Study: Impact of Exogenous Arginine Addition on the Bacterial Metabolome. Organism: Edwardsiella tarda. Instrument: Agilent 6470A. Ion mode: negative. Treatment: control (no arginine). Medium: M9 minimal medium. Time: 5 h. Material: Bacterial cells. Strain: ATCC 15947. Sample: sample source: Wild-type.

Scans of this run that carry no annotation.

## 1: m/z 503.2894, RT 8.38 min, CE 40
m/z: 78.9579 Int.: 20
m/z: 152.9937 Int.: 5
m/z: 227.2024 Int.: 13
m/z: 239.2014 Int.: 10
m/z: 253.2171 Int.: 100
m/z: 267.2328 Int.: 32
m/z: 319.0377 Int.: 5
m/z: 435.2555 Int.: 15
m/z: 503.2918 Int.: 23

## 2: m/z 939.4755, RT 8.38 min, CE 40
m/z: 78.9577 Int.: 14
m/z: 196.0376 Int.: 8
m/z: 227.2009 Int.: 100
m/z: 424.2465 Int.: 60
m/z: 492.2372 Int.: 9
m/z: 871.4869 Int.: 9

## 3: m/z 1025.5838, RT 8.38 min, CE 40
m/z: 78.9577 Int.: 76
m/z: 96.9684 Int.: 7
m/z: 115.9194 Int.: 9
m/z: 130.9426 Int.: 5
m/z: 152.9946 Int.: 100
m/z: 267.2328 Int.: 46
m/z: 421.2365 Int.: 5
m/z: 560.2974 Int.: 31
m/z: 993.5548 Int.: 4
m/z: 1025.5845 Int.: 28

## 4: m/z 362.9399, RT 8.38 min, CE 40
m/z: 104.1152 Int.: 9
m/z: 130.9828 Int.: 26
m/z: 152.9954 Int.: 16
m/z: 158.9776 Int.: 73
m/z: 224.7796 Int.: 15
m/z: 226.9655 Int.: 27
m/z: 227.2008 Int.: 100
m/z: 302.9872 Int.: 22
m/z: 322.9919 Int.: 16
m/z: 342.9822 Int.: 12

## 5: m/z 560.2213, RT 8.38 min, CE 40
m/z: 78.9578 Int.: 13
m/z: 196.0372 Int.: 10
m/z: 227.2011 Int.: 100
m/z: 424.2467 Int.: 54
m/z: 492.2323 Int.: 18

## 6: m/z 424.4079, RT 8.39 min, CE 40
m/z: 78.9578 Int.: 11
m/z: 196.0372 Int.: 8
m/z: 227.2015 Int.: 100
m/z: 228.2048 Int.: 5

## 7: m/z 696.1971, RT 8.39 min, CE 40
m/z: 78.9577 Int.: 14
m/z: 112.9844 Int.: 32
m/z: 140.0110 Int.: 4
m/z: 196.0373 Int.: 13
m/z: 227.2011 Int.: 100
m/z: 424.2467 Int.: 39
m/z: 492.2339 Int.: 37

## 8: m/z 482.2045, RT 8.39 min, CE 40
m/z: 78.9578 Int.: 24
m/z: 140.0108 Int.: 5
m/z: 152.9949 Int.: 24
m/z: 196.0369 Int.: 9
m/z: 227.2010 Int.: 100
m/z: 228.2049 Int.: 14
m/z: 381.2049 Int.: 4
m/z: 424.2462 Int.: 37
m/z: 425.2516 Int.: 6
m/z: 482.2067 Int.: 24

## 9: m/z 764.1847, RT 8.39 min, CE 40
m/z: 78.9582 Int.: 17
m/z: 112.9844 Int.: 58
m/z: 196.0379 Int.: 13
m/z: 217.8856 Int.: 45
m/z: 227.2010 Int.: 100
m/z: 227.2245 Int.: 6
m/z: 248.9610 Int.: 7
m/z: 424.2486 Int.: 28
m/z: 438.3126 Int.: 5
m/z: 492.2344 Int.: 39

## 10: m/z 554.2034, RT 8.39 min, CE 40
m/z: 78.9578 Int.: 77
m/z: 152.9948 Int.: 100
m/z: 164.9262 Int.: 17
m/z: 196.0374 Int.: 20
m/z: 227.2013 Int.: 24
m/z: 267.2326 Int.: 15
m/z: 298.0006 Int.: 19
m/z: 347.1298 Int.: 12
m/z: 381.2046 Int.: 32
m/z: 508.1998 Int.: 29

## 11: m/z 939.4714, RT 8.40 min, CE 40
m/z: 78.9577 Int.: 14
m/z: 140.0105 Int.: 5
m/z: 196.0372 Int.: 10
m/z: 227.2011 Int.: 100
m/z: 424.2463 Int.: 53
m/z: 492.2357 Int.: 9
m/z: 871.4847 Int.: 8

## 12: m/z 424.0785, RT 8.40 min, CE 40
m/z: 78.9578 Int.: 11
m/z: 196.0373 Int.: 8
m/z: 227.2014 Int.: 100

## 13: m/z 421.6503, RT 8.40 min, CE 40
m/z: 78.9577 Int.: 37
m/z: 96.9682 Int.: 7
m/z: 110.9843 Int.: 4
m/z: 152.9947 Int.: 47
m/z: 225.1856 Int.: 26
m/z: 253.2170 Int.: 100
m/z: 254.2200 Int.: 10

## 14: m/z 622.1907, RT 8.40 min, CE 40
m/z: 59.9696 Int.: 11
m/z: 78.9577 Int.: 100
m/z: 152.9953 Int.: 21
m/z: 164.9260 Int.: 37
m/z: 196.0376 Int.: 53
m/z: 325.9949 Int.: 25
m/z: 347.1310 Int.: 23
m/z: 508.1975 Int.: 84

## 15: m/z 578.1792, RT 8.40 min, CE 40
m/z: 78.9578 Int.: 20
m/z: 100.9322 Int.: 26
m/z: 115.9194 Int.: 100
m/z: 130.9430 Int.: 83
m/z: 152.9947 Int.: 34
m/z: 217.7631 Int.: 17
m/z: 218.7564 Int.: 10
m/z: 227.2003 Int.: 8
m/z: 279.9672 Int.: 4

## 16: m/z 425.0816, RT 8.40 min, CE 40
m/z: 78.9578 Int.: 19
m/z: 140.0107 Int.: 6
m/z: 196.0372 Int.: 11
m/z: 227.2015 Int.: 100
m/z: 228.2048 Int.: 72

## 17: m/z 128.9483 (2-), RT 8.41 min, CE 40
m/z: 61.9870 Int.: 26
m/z: 98.9378 Int.: 16
m/z: 113.9250 Int.: 100
m/z: 218.7266 Int.: 9
m/z: 218.7485 Int.: 8

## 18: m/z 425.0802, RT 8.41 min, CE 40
m/z: 78.9578 Int.: 25
m/z: 140.0107 Int.: 7
m/z: 196.0373 Int.: 11
m/z: 227.2016 Int.: 100
m/z: 228.2047 Int.: 62

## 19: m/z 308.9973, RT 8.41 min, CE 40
m/z: 96.9593 Int.: 27
m/z: 104.9525 Int.: 45
m/z: 204.9885 Int.: 69
m/z: 220.0897 Int.: 47
m/z: 224.7907 Int.: 39
m/z: 224.9949 Int.: 52
m/z: 240.9891 Int.: 38
m/z: 268.9845 Int.: 42
m/z: 288.9899 Int.: 51
m/z: 308.9965 Int.: 100

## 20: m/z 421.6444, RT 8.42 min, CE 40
m/z: 78.9578 Int.: 33
m/z: 96.9685 Int.: 7
m/z: 110.9841 Int.: 5
m/z: 152.9952 Int.: 48
m/z: 167.0096 Int.: 5
m/z: 217.7497 Int.: 24
m/z: 225.1846 Int.: 26
m/z: 227.2008 Int.: 5
m/z: 253.2168 Int.: 100
m/z: 254.2204 Int.: 9

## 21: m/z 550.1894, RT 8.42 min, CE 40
m/z: 78.9578 Int.: 100
m/z: 152.9948 Int.: 73
m/z: 178.8837 Int.: 16
m/z: 179.8913 Int.: 29
m/z: 196.8945 Int.: 30
m/z: 217.9037 Int.: 28
m/z: 227.2008 Int.: 43
m/z: 253.2179 Int.: 34
m/z: 482.2059 Int.: 18
m/z: 550.1866 Int.: 73

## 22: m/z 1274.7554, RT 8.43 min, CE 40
m/z: 196.0374 Int.: 9
m/z: 227.2011 Int.: 100
m/z: 424.2467 Int.: 97

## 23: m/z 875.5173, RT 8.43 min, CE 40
m/z: 78.9578 Int.: 12
m/z: 140.0105 Int.: 4
m/z: 196.0373 Int.: 7
m/z: 227.2011 Int.: 62
m/z: 253.2170 Int.: 100
m/z: 424.2466 Int.: 51
m/z: 450.2623 Int.: 56

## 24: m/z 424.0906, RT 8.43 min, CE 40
m/z: 78.9578 Int.: 13
m/z: 140.0106 Int.: 4
m/z: 196.0372 Int.: 8
m/z: 227.2013 Int.: 100

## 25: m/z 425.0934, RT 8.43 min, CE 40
m/z: 78.9578 Int.: 10
m/z: 140.0107 Int.: 4
m/z: 196.0372 Int.: 10
m/z: 227.2018 Int.: 100
m/z: 228.2046 Int.: 34

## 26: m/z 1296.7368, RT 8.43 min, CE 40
m/z: 196.0372 Int.: 9
m/z: 227.2011 Int.: 100
m/z: 424.2465 Int.: 45
m/z: 871.4844 Int.: 37

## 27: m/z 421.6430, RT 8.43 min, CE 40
m/z: 78.9578 Int.: 36
m/z: 96.9684 Int.: 8
m/z: 110.9846 Int.: 6
m/z: 152.9948 Int.: 38
m/z: 218.0542 Int.: 22
m/z: 218.0809 Int.: 19
m/z: 225.1860 Int.: 22
m/z: 227.2012 Int.: 17
m/z: 253.2170 Int.: 100
m/z: 254.2206 Int.: 9

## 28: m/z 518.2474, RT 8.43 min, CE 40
m/z: 78.9575 Int.: 5
m/z: 253.2171 Int.: 100
m/z: 450.2617 Int.: 43

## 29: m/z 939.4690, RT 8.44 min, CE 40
m/z: 78.9577 Int.: 15
m/z: 140.0109 Int.: 5
m/z: 196.0372 Int.: 11
m/z: 218.7495 Int.: 6
m/z: 218.7702 Int.: 4
m/z: 227.2011 Int.: 100
m/z: 228.2045 Int.: 5
m/z: 424.2467 Int.: 59
m/z: 492.2340 Int.: 9
m/z: 871.4868 Int.: 9

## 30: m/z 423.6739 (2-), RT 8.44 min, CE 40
m/z: 78.9578 Int.: 7
m/z: 196.0372 Int.: 8
m/z: 227.2013 Int.: 100
